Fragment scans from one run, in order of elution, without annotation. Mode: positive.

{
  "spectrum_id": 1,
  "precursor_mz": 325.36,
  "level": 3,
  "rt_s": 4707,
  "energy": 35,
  "mass_to_charge": [94.022, 107.031, 128.758, 135.261, 141.006, 168.793, 171.072, 173.182, 183.066, 205.362, 211.237, 213.233, 225.152, 227.461, 237.230, 247.254, 251.346, 265.201, 269.122, 307.279, 316.295],
  "ab": [31, 33, 34, 68, 107, 63, 58, 33, 149, 53, 37, 24, 34, 29, 93, 140, 90, 32, 31, 999, 148]
}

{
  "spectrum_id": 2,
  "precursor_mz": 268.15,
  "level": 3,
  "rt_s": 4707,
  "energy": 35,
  "mass_to_charge": [212.074, 252.169],
  "ab": [999, 60]
}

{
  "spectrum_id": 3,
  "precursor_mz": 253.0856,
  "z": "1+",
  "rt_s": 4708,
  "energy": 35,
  "mass_to_charge": [103.009, 106.994, 109.010, 122.976, 128.880, 151.019, 151.919, 164.971, 171.084, 177.017, 179.013, 181.189, 197.235, 207.251, 208.939, 211.262, 217.196, 225.067, 225.985, 235.087, 238.182, 239.032],
  "ab": [103, 86, 57, 46, 73, 999, 53, 40, 39, 119, 74, 61, 87, 67, 52, 126, 262, 182, 81, 642, 57, 95]
}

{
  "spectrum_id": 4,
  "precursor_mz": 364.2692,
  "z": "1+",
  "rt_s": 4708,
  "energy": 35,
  "mass_to_charge": [106.952, 120.935, 123.144, 127.049, 133.024, 190.906, 221.193, 286.298, 293.183, 295.289, 305.051, 322.077, 323.194, 327.863, 329.226, 332.745, 346.061, 347.151],
  "ab": [557, 574, 80, 116, 497, 407, 313, 150, 152, 346, 732, 242, 373, 186, 266, 547, 331, 999]
}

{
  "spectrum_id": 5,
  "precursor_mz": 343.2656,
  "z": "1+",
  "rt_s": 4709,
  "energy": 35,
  "mass_to_charge": [307.270, 325.338],
  "ab": [30, 999]
}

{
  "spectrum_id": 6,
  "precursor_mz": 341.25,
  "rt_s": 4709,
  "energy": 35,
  "mass_to_charge": [123.112, 135.102, 245.229, 247.284, 305.308, 313.216, 323.347],
  "ab": [21, 21, 23, 41, 25, 21, 999]
}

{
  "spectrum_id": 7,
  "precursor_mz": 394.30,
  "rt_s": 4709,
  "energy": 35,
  "mass_to_charge": [145.108, 150.192, 197.170, 223.192, 235.113, 239.151, 266.123, 271.324, 283.268, 313.182, 336.372, 341.245, 343.149, 344.417, 352.120, 353.747, 359.269, 362.903, 366.116, 376.462, 377.266, 385.168],
  "ab": [140, 320, 506, 91, 132, 59, 107, 562, 165, 208, 525, 58, 451, 100, 246, 639, 347, 246, 50, 819, 999, 257]
}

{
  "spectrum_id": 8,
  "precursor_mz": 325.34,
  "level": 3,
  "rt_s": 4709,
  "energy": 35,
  "mass_to_charge": [109.062, 119.077, 121.057, 129.129, 142.891, 150.936, 159.055, 163.183, 169.045, 181.160, 183.082, 185.065, 195.009, 211.200, 215.321, 223.126, 225.157, 239.240, 243.167, 247.296, 249.345, 307.332],
  "ab": [50, 80, 97, 82, 46, 77, 39, 50, 76, 41, 79, 42, 53, 39, 82, 57, 206, 46, 62, 284, 49, 999]
}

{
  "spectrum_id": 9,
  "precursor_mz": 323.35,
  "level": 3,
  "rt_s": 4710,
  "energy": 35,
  "mass_to_charge": [109.163, 118.853, 134.984, 145.115, 149.001, 157.317, 159.308, 163.151, 169.038, 175.164, 183.030, 193.110, 211.229, 223.188, 245.157, 246.678, 247.352, 263.219, 267.112, 287.298, 295.240, 305.331],
  "ab": [186, 110, 103, 124, 143, 108, 224, 266, 138, 108, 456, 108, 259, 115, 229, 92, 306, 206, 112, 136, 147, 999]
}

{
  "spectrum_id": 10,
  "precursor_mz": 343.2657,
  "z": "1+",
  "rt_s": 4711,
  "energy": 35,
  "mass_to_charge": [307.350, 325.274],
  "ab": [55, 999]
}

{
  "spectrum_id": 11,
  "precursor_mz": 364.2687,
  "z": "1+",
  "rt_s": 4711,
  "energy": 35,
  "mass_to_charge": [110.842, 135.016, 137.003, 147.089, 149.093, 156.821, 173.070, 184.996, 193.084, 198.950, 202.952, 211.153, 237.085, 262.975, 275.223, 277.054, 297.171, 305.113, 328.893, 346.022, 347.221, 355.031],
  "ab": [119, 91, 74, 104, 83, 67, 85, 113, 69, 110, 167, 58, 60, 81, 116, 91, 123, 999, 74, 819, 868, 65]
}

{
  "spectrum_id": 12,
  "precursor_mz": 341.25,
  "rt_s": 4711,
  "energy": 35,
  "mass_to_charge": [121.074, 187.047, 295.254, 305.205, 323.374],
  "ab": [29, 20, 24, 72, 999]
}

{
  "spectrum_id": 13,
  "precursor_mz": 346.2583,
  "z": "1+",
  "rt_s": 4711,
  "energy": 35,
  "mass_to_charge": [133.106, 151.167, 159.150, 189.144, 191.078, 193.034, 209.184, 225.174, 233.016, 234.961, 241.233, 249.038, 253.043, 275.316, 281.213, 293.338, 297.078, 305.125, 310.987, 315.157, 328.319, 329.224],
  "ab": [98, 60, 70, 82, 68, 51, 59, 76, 68, 288, 220, 76, 318, 306, 59, 320, 124, 185, 274, 250, 999, 208]
}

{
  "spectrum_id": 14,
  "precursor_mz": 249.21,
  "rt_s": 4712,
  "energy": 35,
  "mass_to_charge": [100.980, 116.848, 132.851, 172.969, 191.093, 203.085, 228.069, 231.076, 240.092],
  "ab": [48, 112, 26, 999, 21, 46, 23, 117, 26]
}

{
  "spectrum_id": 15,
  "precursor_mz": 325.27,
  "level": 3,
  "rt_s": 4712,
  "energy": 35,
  "mass_to_charge": [95.014, 122.618, 129.000, 137.078, 142.843, 151.029, 154.873, 165.216, 168.937, 170.920, 177.084, 183.244, 185.135, 197.138, 207.237, 211.062, 223.308, 225.268, 229.274, 247.273, 288.995, 307.266],
  "ab": [42, 96, 87, 37, 48, 60, 55, 36, 81, 42, 47, 47, 76, 59, 36, 54, 37, 70, 77, 246, 70, 999]
}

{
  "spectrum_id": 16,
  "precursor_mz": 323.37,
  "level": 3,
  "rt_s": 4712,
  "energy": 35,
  "mass_to_charge": [106.908, 116.858, 120.990, 146.894, 151.124, 155.165, 163.350, 169.115, 175.215, 183.119, 185.127, 209.114, 225.056, 245.283, 247.259, 249.240, 251.465, 253.178, 263.141, 287.234, 294.809, 305.350],
  "ab": [99, 60, 335, 67, 105, 62, 178, 94, 79, 235, 96, 75, 83, 614, 320, 89, 86, 116, 89, 325, 108, 999]
}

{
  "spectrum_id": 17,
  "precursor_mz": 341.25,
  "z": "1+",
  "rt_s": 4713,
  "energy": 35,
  "mass_to_charge": [135.100, 149.116, 247.175, 295.341, 305.194, 323.271],
  "ab": [21, 23, 34, 23, 36, 999]
}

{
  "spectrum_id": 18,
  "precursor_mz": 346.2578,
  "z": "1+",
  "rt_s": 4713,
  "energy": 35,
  "mass_to_charge": [140.964, 151.023, 155.015, 165.060, 169.178, 175.140, 183.027, 191.024, 199.237, 207.243, 223.187, 241.101, 253.164, 257.050, 269.155, 275.284, 279.223, 293.140, 297.214, 315.128, 328.030, 329.029],
  "ab": [99, 84, 106, 149, 132, 138, 122, 219, 124, 141, 90, 108, 319, 109, 98, 863, 228, 538, 380, 296, 999, 508]
}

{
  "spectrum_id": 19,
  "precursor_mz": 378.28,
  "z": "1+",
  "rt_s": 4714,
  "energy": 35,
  "mass_to_charge": [122.879, 132.966, 135.096, 137.069, 144.929, 151.159, 167.039, 195.101, 265.124, 288.126, 303.286, 319.304, 319.978, 326.864, 334.288, 342.004, 343.354, 350.314, 360.408],
  "ab": [356, 141, 433, 738, 321, 76, 766, 180, 206, 337, 160, 300, 85, 403, 683, 113, 161, 393, 999]
}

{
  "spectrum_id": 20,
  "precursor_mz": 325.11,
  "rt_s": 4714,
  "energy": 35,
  "mass_to_charge": [149.021, 211.862, 259.141, 268.157, 269.231, 271.013, 281.157, 288.972, 307.187],
  "ab": [21, 53, 20, 999, 911, 33, 26, 85, 185]
}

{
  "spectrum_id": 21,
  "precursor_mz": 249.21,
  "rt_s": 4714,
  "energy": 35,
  "mass_to_charge": [101.047, 116.937, 133.047, 172.874, 175.000, 203.170, 213.240, 230.976],
  "ab": [48, 120, 22, 999, 136, 56, 34, 93]
}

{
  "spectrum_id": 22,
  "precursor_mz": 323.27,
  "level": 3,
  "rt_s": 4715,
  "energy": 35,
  "mass_to_charge": [129.276, 135.251, 149.082, 151.093, 154.791, 161.289, 169.091, 171.074, 181.252, 183.165, 197.014, 239.329, 241.170, 245.115, 246.192, 247.339, 263.122, 265.353, 281.138, 287.082, 295.379, 305.210],
  "ab": [119, 515, 249, 181, 326, 303, 539, 186, 161, 196, 114, 160, 109, 556, 187, 759, 231, 115, 150, 527, 201, 999]
}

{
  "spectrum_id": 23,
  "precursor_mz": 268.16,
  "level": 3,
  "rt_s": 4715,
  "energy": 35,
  "mass_to_charge": [212.010, 213.143, 252.190],
  "ab": [999, 38, 80]
}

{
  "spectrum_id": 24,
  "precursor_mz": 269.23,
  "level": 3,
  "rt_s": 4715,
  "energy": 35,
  "mass_to_charge": [184.955, 212.182, 213.125, 253.129],
  "ab": [23, 381, 999, 106]
}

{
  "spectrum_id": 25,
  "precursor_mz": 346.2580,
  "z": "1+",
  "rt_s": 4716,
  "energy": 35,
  "mass_to_charge": [109.021, 135.047, 147.060, 153.158, 161.143, 162.905, 165.141, 183.116, 185.091, 189.237, 199.242, 248.874, 253.131, 275.113, 282.302, 286.308, 293.135, 299.073, 311.000, 315.214, 327.796, 328.925],
  "ab": [226, 447, 398, 284, 261, 240, 418, 233, 279, 265, 239, 181, 161, 554, 252, 202, 454, 237, 338, 220, 775, 999]
}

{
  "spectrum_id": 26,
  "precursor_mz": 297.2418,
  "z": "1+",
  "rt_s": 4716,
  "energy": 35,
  "mass_to_charge": [107.119, 169.104, 173.012, 198.816, 207.121, 239.200, 276.318, 279.196],
  "ab": [24, 24, 26, 26, 23, 50, 25, 999]
}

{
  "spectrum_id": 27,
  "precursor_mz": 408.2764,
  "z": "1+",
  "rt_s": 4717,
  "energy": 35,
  "mass_to_charge": [147.062, 158.956, 191.039, 197.002, 199.029, 206.865, 213.183, 224.932, 281.330, 285.222, 299.216, 320.327, 323.336, 327.087, 341.212, 345.356, 357.373, 367.171, 372.947, 376.104, 378.307, 390.452],
  "ab": [357, 43, 72, 54, 90, 50, 68, 95, 102, 70, 40, 90, 581, 62, 214, 80, 54, 94, 176, 61, 69, 999]
}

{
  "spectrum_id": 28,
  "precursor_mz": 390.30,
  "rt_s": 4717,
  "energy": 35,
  "mass_to_charge": [231.176, 323.315, 341.370, 355.405, 358.999, 373.254],
  "ab": [25, 51, 999, 33, 108, 50]
}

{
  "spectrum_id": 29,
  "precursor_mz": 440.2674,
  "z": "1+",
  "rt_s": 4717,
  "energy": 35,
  "mass_to_charge": [147.190, 151.051, 154.098, 180.988, 187.192, 195.048, 207.256, 241.304, 260.987, 290.301, 294.972, 318.157, 355.125, 368.209, 380.052, 386.703, 387.441, 391.286, 393.950, 404.348, 421.959, 422.790],
  "ab": [150, 103, 91, 82, 321, 110, 159, 205, 89, 184, 320, 337, 403, 410, 341, 712, 124, 267, 151, 323, 999, 313]
}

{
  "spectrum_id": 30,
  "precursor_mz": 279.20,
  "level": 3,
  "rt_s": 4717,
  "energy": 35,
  "mass_to_charge": [80.877, 85.214, 96.868, 98.972, 101.010, 122.705, 127.042, 150.928, 168.909, 172.847, 193.233, 203.184, 205.433, 215.219, 221.790, 237.419, 243.173, 261.213],
  "ab": [248, 153, 283, 781, 130, 107, 154, 154, 229, 177, 154, 377, 236, 205, 118, 107, 216, 999]
}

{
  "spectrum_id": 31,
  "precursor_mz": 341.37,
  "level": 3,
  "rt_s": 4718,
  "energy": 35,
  "mass_to_charge": [135.138, 149.047, 151.063, 184.752, 187.198, 247.299, 313.573, 323.432],
  "ab": [139, 43, 40, 25, 32, 118, 49, 999]
}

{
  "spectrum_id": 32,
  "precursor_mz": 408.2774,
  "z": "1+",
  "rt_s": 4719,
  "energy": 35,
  "mass_to_charge": [173.192, 198.800, 201.188, 241.023, 245.125, 263.014, 277.340, 297.055, 299.279, 313.895, 315.302, 319.013, 341.181, 355.268, 359.074, 363.153, 371.976, 372.707, 379.297, 390.273, 390.952, 405.836],
  "ab": [85, 153, 65, 55, 95, 76, 167, 44, 110, 41, 201, 354, 442, 204, 289, 104, 38, 332, 258, 999, 102, 61]
}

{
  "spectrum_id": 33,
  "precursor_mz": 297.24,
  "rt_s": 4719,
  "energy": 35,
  "mass_to_charge": [123.156, 197.079, 219.152, 221.149, 225.241, 237.277, 239.133, 243.287, 245.798, 253.159, 261.278, 279.172],
  "ab": [29, 55, 29, 21, 29, 77, 96, 38, 21, 28, 40, 999]
}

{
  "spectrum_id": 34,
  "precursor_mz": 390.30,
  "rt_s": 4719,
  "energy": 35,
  "mass_to_charge": [271.151, 281.169, 323.306, 341.284, 355.195, 358.749, 359.372, 371.690, 372.798],
  "ab": [21, 67, 22, 999, 64, 109, 97, 32, 50]
}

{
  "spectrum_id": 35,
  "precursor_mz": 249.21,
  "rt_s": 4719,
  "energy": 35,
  "mass_to_charge": [96.904, 114.884, 116.917, 172.971, 175.068, 191.060, 192.027],
  "ab": [29, 389, 132, 999, 30, 45, 70]
}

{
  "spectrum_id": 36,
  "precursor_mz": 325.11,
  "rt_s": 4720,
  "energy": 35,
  "mass_to_charge": [183.116, 209.137, 211.123, 226.945, 268.180, 269.101, 270.898, 289.131, 307.225],
  "ab": [35, 21, 21, 23, 715, 999, 28, 127, 101]
}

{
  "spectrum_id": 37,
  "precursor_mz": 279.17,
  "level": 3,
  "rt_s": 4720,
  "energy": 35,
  "mass_to_charge": [84.835, 92.747, 105.074, 108.930, 130.904, 133.284, 135.272, 144.964, 147.096, 151.221, 182.905, 187.210, 193.389, 203.095, 217.360, 221.150, 223.151, 233.269, 235.245, 237.110, 243.357, 261.263],
  "ab": [66, 48, 59, 112, 52, 513, 51, 136, 265, 82, 165, 207, 78, 276, 75, 554, 51, 89, 55, 129, 489, 999]
}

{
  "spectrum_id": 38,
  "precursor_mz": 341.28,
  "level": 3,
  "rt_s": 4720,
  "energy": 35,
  "mass_to_charge": [121.041, 146.991, 160.864, 188.991, 231.079, 244.205, 245.204, 247.331, 255.354, 259.404, 267.269, 293.309, 323.210],
  "ab": [29, 26, 23, 28, 46, 24, 63, 107, 56, 60, 43, 26, 999]
}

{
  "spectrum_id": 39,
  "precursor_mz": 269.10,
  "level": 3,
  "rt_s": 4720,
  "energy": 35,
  "mass_to_charge": [211.969, 213.089, 253.154],
  "ab": [28, 999, 71]
}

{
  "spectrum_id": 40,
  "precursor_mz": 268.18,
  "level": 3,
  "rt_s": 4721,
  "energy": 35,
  "mass_to_charge": [156.152, 212.130, 213.207],
  "ab": [34, 999, 24]
}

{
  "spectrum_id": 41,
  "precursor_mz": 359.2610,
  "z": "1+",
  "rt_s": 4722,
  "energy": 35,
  "mass_to_charge": [212.940, 251.300, 305.028, 310.239, 341.298, 343.374],
  "ab": [22, 143, 34, 47, 999, 29]
}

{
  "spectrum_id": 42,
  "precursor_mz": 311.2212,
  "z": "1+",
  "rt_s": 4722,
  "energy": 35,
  "mass_to_charge": [203.136, 218.992, 253.264, 254.932, 267.133, 269.325, 275.224, 293.215],
  "ab": [26, 21, 21, 22, 21, 30, 158, 999]
}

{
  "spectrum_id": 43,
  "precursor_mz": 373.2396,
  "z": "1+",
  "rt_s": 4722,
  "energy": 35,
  "mass_to_charge": [146.894, 187.055, 245.037, 265.288, 319.039],
  "ab": [999, 491, 422, 662, 392]
}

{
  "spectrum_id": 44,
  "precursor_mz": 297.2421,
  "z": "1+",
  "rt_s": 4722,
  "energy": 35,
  "mass_to_charge": [94.968, 153.153, 196.838, 199.071, 221.165, 239.165, 243.039, 261.201, 279.251, 288.128],
  "ab": [21, 31, 32, 21, 34, 77, 30, 37, 999, 38]
}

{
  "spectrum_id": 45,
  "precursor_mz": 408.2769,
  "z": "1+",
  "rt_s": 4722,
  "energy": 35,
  "mass_to_charge": [137.027, 157.115, 197.161, 201.114, 257.120, 258.931, 271.137, 273.252, 281.260, 283.270, 305.126, 323.359, 337.265, 341.405, 355.256, 371.733, 372.439, 373.392, 377.326, 378.225, 389.166, 390.413],
  "ab": [94, 79, 89, 82, 81, 70, 228, 73, 119, 98, 79, 452, 99, 500, 154, 68, 112, 73, 111, 96, 112, 999]
}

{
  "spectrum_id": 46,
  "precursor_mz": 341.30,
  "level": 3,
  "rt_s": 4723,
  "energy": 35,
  "mass_to_charge": [110.901, 159.160, 165.057, 174.952, 179.346, 197.462, 233.409, 247.204, 251.195, 284.960, 323.192],
  "ab": [116, 163, 70, 81, 175, 122, 99, 145, 238, 260, 999]
}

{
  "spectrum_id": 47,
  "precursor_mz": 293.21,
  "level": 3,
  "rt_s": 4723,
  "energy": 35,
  "mass_to_charge": [128.982, 137.094, 155.314, 209.345, 223.173, 235.243, 275.570],
  "ab": [494, 652, 124, 441, 154, 999, 179]
}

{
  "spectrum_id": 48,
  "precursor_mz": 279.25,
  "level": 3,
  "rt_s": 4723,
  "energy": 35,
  "mass_to_charge": [80.955, 90.811, 95.048, 108.897, 121.150, 137.103, 151.252, 164.882, 172.649, 175.376, 182.934, 192.924, 194.845, 202.638, 217.409, 221.344, 223.395, 233.461, 237.609, 243.265, 261.286],
  "ab": [156, 102, 234, 68, 138, 48, 66, 180, 54, 186, 445, 163, 37, 43, 110, 999, 164, 168, 115, 370, 526]
}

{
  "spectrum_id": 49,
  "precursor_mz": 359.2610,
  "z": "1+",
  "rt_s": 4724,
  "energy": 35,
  "mass_to_charge": [109.052, 125.130, 154.935, 233.279, 251.234, 259.074, 265.067, 269.140, 315.273, 323.242, 341.164],
  "ab": [70, 23, 26, 73, 234, 80, 77, 52, 118, 70, 999]
}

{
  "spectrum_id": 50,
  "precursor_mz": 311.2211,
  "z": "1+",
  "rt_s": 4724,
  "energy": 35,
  "mass_to_charge": [181.142, 189.045, 205.190, 211.080, 227.104, 235.199, 237.152, 251.267, 253.133, 275.218, 283.290, 293.152],
  "ab": [24, 32, 23, 66, 31, 25, 21, 23, 59, 263, 25, 999]
}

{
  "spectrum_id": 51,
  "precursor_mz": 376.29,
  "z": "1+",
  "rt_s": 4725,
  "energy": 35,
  "mass_to_charge": [150.908, 341.386, 345.257, 355.299, 358.768],
  "ab": [608, 999, 198, 233, 587]
}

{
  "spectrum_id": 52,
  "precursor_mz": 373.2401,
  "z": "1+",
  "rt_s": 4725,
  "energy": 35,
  "mass_to_charge": [121.107, 133.178, 157.008, 173.110, 183.129, 211.169, 225.186, 229.120, 251.168, 265.280, 278.716, 281.343, 313.226, 319.369, 327.252, 332.037, 337.347, 355.293],
  "ab": [108, 26, 45, 46, 67, 32, 102, 64, 43, 124, 32, 271, 84, 72, 54, 151, 150, 999]
}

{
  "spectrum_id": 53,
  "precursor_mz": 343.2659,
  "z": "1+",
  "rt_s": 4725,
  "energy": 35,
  "mass_to_charge": [295.261, 312.998, 326.213, 327.000],
  "ab": [30, 34, 999, 63]
}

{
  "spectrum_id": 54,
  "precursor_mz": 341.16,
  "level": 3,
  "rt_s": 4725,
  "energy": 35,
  "mass_to_charge": [135.481, 150.927, 168.918, 173.194, 247.466, 279.233, 299.152, 323.423],
  "ab": [155, 584, 284, 361, 386, 226, 168, 999]
}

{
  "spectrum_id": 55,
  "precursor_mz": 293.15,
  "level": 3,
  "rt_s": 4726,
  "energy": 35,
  "mass_to_charge": [98.179, 117.864, 119.045, 136.807, 146.833, 149.053, 150.782, 155.158, 161.255, 182.989, 195.686, 198.825, 209.154, 210.965, 216.088, 229.130, 233.434, 235.122, 251.121, 257.331, 265.058, 275.251],
  "ab": [104, 75, 69, 163, 67, 235, 72, 67, 122, 199, 131, 107, 171, 178, 304, 63, 163, 329, 499, 188, 140, 999]
}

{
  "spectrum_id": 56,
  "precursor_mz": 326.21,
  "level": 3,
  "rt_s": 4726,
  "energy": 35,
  "mass_to_charge": [95.033, 111.286, 151.872, 171.791, 209.943, 212.115, 225.074, 248.395, 284.267, 298.410, 308.262, 309.615],
  "ab": [428, 450, 395, 275, 100, 231, 210, 968, 331, 868, 999, 221]
}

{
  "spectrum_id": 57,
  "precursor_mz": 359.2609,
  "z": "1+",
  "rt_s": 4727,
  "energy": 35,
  "mass_to_charge": [109.060, 149.104, 150.914, 222.767, 251.199, 265.257, 272.903, 341.279],
  "ab": [35, 25, 29, 64, 162, 156, 61, 999]
}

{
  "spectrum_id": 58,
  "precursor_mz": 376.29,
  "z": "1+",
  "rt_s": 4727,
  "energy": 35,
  "mass_to_charge": [143.122, 147.086, 229.793, 233.072, 259.127, 289.077, 297.056, 305.171, 309.118, 322.122, 323.170, 331.911, 335.860, 341.306, 358.281, 359.326],
  "ab": [56, 76, 151, 175, 67, 123, 135, 124, 103, 67, 92, 92, 44, 999, 412, 649]
}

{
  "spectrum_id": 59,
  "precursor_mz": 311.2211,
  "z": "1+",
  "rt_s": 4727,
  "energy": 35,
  "mass_to_charge": [128.921, 154.991, 179.100, 188.802, 197.083, 225.053, 237.077, 253.173, 255.202, 264.932, 275.240, 293.277],
  "ab": [36, 23, 45, 29, 61, 33, 47, 27, 47, 29, 210, 999]
}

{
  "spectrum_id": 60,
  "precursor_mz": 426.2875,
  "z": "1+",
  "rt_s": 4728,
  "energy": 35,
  "mass_to_charge": [134.907, 165.099, 209.087, 223.185, 225.079, 298.271, 325.177, 352.324, 358.089, 384.911, 386.174, 388.846, 390.999, 394.230, 408.314],
  "ab": [136, 140, 113, 158, 103, 101, 82, 58, 230, 557, 190, 139, 250, 308, 999]
}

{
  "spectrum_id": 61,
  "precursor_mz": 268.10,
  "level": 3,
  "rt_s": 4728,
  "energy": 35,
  "mass_to_charge": [212.101, 252.200],
  "ab": [999, 43]
}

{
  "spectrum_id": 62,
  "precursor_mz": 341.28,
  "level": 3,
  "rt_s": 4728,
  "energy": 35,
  "mass_to_charge": [133.278, 135.103, 151.147, 159.326, 165.208, 177.242, 229.179, 233.258, 235.262, 247.470, 251.404, 305.254, 323.264],
  "ab": [56, 111, 42, 29, 39, 73, 59, 434, 48, 84, 267, 175, 999]
}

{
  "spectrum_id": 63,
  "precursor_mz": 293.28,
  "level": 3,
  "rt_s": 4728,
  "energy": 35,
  "mass_to_charge": [125.275, 135.083, 146.933, 167.057, 208.867, 211.012, 220.831, 223.402, 229.113, 234.900, 247.132, 249.691, 251.508, 275.203],
  "ab": [50, 105, 37, 57, 125, 65, 46, 110, 31, 140, 36, 22, 20, 999]
}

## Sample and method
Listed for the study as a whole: food metagenome, blank sample
Mass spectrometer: LTQ-FT (Thermo Fisher Scientific)
Run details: food: Liquid milk; organism: food metagenome
Data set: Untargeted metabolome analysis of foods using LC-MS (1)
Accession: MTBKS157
